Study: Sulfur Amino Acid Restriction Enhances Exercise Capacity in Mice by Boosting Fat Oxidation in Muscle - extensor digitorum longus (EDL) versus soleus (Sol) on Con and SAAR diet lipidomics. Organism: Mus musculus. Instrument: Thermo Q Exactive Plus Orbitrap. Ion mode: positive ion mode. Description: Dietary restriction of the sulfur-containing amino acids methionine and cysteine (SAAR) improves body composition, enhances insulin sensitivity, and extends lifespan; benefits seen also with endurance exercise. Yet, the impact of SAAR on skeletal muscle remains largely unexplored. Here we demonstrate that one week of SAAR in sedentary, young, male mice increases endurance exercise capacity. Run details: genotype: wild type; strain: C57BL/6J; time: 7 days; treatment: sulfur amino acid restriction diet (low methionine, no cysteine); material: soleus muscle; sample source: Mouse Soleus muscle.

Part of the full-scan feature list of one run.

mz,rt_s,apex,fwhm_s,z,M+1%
332.156,721,6.4e5,10,-,-
412.260,721,5.8e5,6,-,-
845.673,721,5.7e5,12,1,62
358.318,721,4.3e5,57,-,-
425.359,721,4.1e5,7,-,-
404.315,721,4.1e5,10,-,-
964.614,722,3.3e6,10,1,59
449.323,722,2.7e6,8,1,23
969.569,722,2.5e6,8,1,56
393.297,722,2.4e6,14,1,24
359.330,722,1.4e6,59,-,-
840.572,722,1.4e6,10,1,43
955.590,722,1.2e6,8,1,57
517.459,722,1.0e6,11,1,34
820.547,722,9.8e5,10,1,47
376.297,722,9.8e5,8,-,-
774.563,722,9.6e5,10,1,59
506.360,722,8.8e5,8,1,48
467.349,722,7.8e5,10,-,-
336.287,722,7.4e5,6,-,-
259.169,722,7.2e5,18,-,-
389.338,722,7.0e5,10,-,-
762.128,722,6.9e5,14,-,-
717.553,722,6.9e5,8,-,-
557.489,722,6.8e5,10,-,-
698.285,722,6.7e5,8,-,-
403.356,722,6.2e5,38,-,-
471.213,722,6.0e5,12,-,-
564.365,722,5.8e5,8,-,-
437.339,722,5.6e5,14,-,-
677.357,722,5.0e5,12,-,-
842.530,722,4.7e5,7,-,-
802.596,722,4.4e5,10,-,-
441.224,722,4.2e5,15,-,-
358.308,722,4.1e5,10,-,-
460.363,722,3.9e5,12,-,-
388.320,722,3.9e5,6,-,-
503.443,722,3.8e5,10,-,-
852.514,722,3.8e5,6,-,-
405.298,722,3.7e5,21,-,-
547.433,722,3.7e5,10,-,-
512.300,722,3.6e5,35,-,-
547.469,722,3.6e5,11,-,-
647.570,722,3.6e5,12,-,-
515.443,722,3.5e5,8,-,-
561.449,722,3.4e5,10,-,-
870.561,724,3.4e6,10,1,56
704.634,724,3.2e6,12,1,28
421.328,724,3.2e6,8,1,26
463.354,724,3.0e6,11,1,34
465.370,724,2.4e6,11,1,30
864.572,724,2.1e6,7,1,55
423.213,724,1.8e6,12,1,28
724.488,724,1.7e6,10,1,35
702.506,724,1.7e6,11,1,48
822.186,724,1.6e6,14,1,39
363.286,724,1.6e6,10,1,23
844.546,724,1.5e6,11,1,47
451.354,724,1.4e6,10,1,26
483.271,724,1.3e6,12,1,21
739.574,724,1.3e6,10,1,48
487.448,724,1.0e6,8,-,-
796.546,724,9.1e5,8,1,48
487.375,724,9.1e5,10,-,-
481.365,724,8.4e5,10,-,-
363.156,724,8.3e5,12,-,-
573.485,724,8.2e5,8,1,37
479.349,724,8.1e5,10,1,39
397.307,724,8.1e5,10,-,-
587.500,724,7.9e5,11,1,41
451.339,724,7.8e5,8,-,-
726.507,724,7.7e5,10,1,55
427.356,724,7.7e5,98,1,30
449.338,724,7.4e5,10,-,-
751.631,724,6.8e5,10,1,59
748.488,724,6.8e5,8,-,-
477.333,724,6.6e5,10,-,-
461.338,724,6.5e5,11,-,-
467.204,724,6.4e5,10,-,-
830.531,724,6.1e5,10,-,-
428.313,724,6.1e5,7,-,-
860.540,724,6.0e5,8,-,-
477.355,724,6.0e5,10,-,-
447.323,724,5.7e5,10,-,-
467.385,724,5.6e5,11,-,-
266.172,724,5.5e5,12,-,-
453.370,724,5.3e5,11,-,-
465.319,724,5.3e5,7,-,-
399.323,724,4.7e5,12,-,-
469.365,724,4.5e5,11,-,-
433.292,724,4.5e5,11,-,-
548.307,724,4.5e5,12,-,-
559.506,724,4.5e5,8,-,-
670.253,724,4.3e5,6,-,-
862.558,724,4.2e5,7,1,75
846.563,724,4.2e5,8,-,-
798.564,724,4.2e5,10,-,-
826.595,724,4.2e5,8,-,-
447.344,724,4.1e5,10,-,-
739.594,724,4.0e5,14,-,-
